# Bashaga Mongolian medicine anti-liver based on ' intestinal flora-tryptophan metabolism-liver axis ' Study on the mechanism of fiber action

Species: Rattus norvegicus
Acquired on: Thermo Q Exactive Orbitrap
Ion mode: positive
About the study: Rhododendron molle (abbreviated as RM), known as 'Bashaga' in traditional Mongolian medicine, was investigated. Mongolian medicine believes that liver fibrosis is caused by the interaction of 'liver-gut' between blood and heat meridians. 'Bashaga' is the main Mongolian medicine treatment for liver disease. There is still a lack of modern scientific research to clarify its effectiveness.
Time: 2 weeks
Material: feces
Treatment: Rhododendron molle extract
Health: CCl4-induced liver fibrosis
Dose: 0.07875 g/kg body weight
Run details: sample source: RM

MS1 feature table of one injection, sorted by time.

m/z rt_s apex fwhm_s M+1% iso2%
250.1438 186 2.8e5 17 - -
330.2022 186 2.7e5 11 - -
305.1709 188 2.4e6 13 - -
311.1604 188 2.0e6 11 - -
237.1600 188 2.0e6 15 14 -
230.0484 188 1.9e6 9 - -
152.9951 188 1.9e6 55 - -
165.9831 188 1.8e6 57 - -
261.1447 188 1.7e6 11 - -
146.1178 188 1.5e6 9 - -
171.9932 188 1.5e6 51 - -
303.0065 188 1.3e6 9 - -
172.9566 188 1.3e6 39 - -
383.1816 188 8.0e5 17 - -
324.2171 188 7.9e5 9 - -
555.3182 188 7.8e5 6 - -
199.9756 188 7.4e5 43 - -
125.9644 188 7.3e5 98 - -
281.1862 188 6.9e5 13 - -
180.9899 188 6.6e5 74 - -
235.1442 188 6.6e5 19 - -
241.1048 188 6.3e5 11 - -
327.1917 188 5.6e5 23 - -
236.0555 188 5.3e5 9 - -
105.0704 188 5.2e5 6 - -
275.1103 188 5.1e5 9 - -
313.1397 188 5.1e5 30 - -
301.1510 188 4.8e5 9 - -
112.9672 188 4.8e5 72 - -
166.9909 188 4.1e5 77 - -
174.9536 188 4.0e5 47 - -
277.1548 188 4.0e5 15 - -
381.2272 188 3.9e5 17 - -
252.1595 188 3.8e5 9 - -
337.1757 188 3.5e5 34 - -
249.1233 188 3.5e5 24 - -
324.1555 188 3.1e5 15 - -
291.1340 188 3.1e5 17 - -
296.1502 188 3.0e5 9 - -
322.1764 188 2.9e5 19 - -
138.4801 188 2.9e5 34 - -
363.1915 188 2.8e5 13 - -
351.1919 188 2.8e5 9 - -
291.1706 188 2.5e5 19 - -
340.1868 188 2.3e5 26 - -
385.1762 190 2.5e6 6 - -
297.1811 190 2.4e6 9 17 -
146.0603 190 2.4e6 9 - -
143.0397 190 2.0e6 154 - -
319.1655 190 1.9e6 13 - -
198.1127 190 1.1e6 17 - -
335.1603 190 1.0e6 9 - -
248.1495 190 9.6e5 15 - -
168.0658 190 8.6e5 9 - -
311.1965 190 8.3e5 13 - -
321.1812 190 6.3e5 13 - -
285.1811 190 4.4e5 9 - -
457.1972 190 4.3e5 17 - -
305.1497 190 3.9e5 21 - -
296.1860 190 3.6e5 11 - -
227.1756 190 3.6e5 9 - -
337.1396 190 3.3e5 26 - -
222.1491 190 3.1e5 17 - -
303.1343 190 2.7e5 17 - -
197.0924 190 2.6e5 17 - -
328.2232 190 2.5e5 13 - -
277.1187 190 2.3e5 26 - -
285.0985 190 2.2e5 11 - -
180.1022 193 2.6e6 11 - -
234.1240 193 2.0e6 9 - -
220.1546 193 1.6e6 11 - -
249.1600 193 8.9e5 13 - -
134.0967 193 7.2e5 11 - -
260.1032 193 6.6e5 9 - -
295.1292 193 6.3e5 11 - -
288.1920 193 4.2e5 26 - -
280.0816 193 3.6e5 11 - -
287.1393 193 3.2e5 9 - -
115.0758 193 3.0e5 17 - -
225.1600 193 2.1e5 13 - -
223.1079 195 8.1e5 17 - -
321.1449 195 3.2e5 26 - -
286.1441 197 1.2e6 9 - -
349.1757 197 8.9e5 11 - -
388.2545 197 8.7e5 6 - -
263.1388 197 8.2e5 15 - -
333.1811 197 6.9e5 11 - -
247.1079 197 6.3e5 9 - -
285.1238 197 6.1e5 9 - -
251.1754 197 5.6e5 17 - -
266.1753 197 5.5e5 11 - -
324.1920 197 5.3e5 15 - -
161.1076 197 3.9e5 9 - -
358.2077 197 3.8e5 9 - -
391.1866 197 3.8e5 17 - -
308.2434 197 3.8e5 15 - -
308.1859 197 3.4e5 9 - -
335.1966 197 2.3e5 9 - -
393.2115 197 2.2e5 11 - -
302.1965 199 2.5e6 9 - -
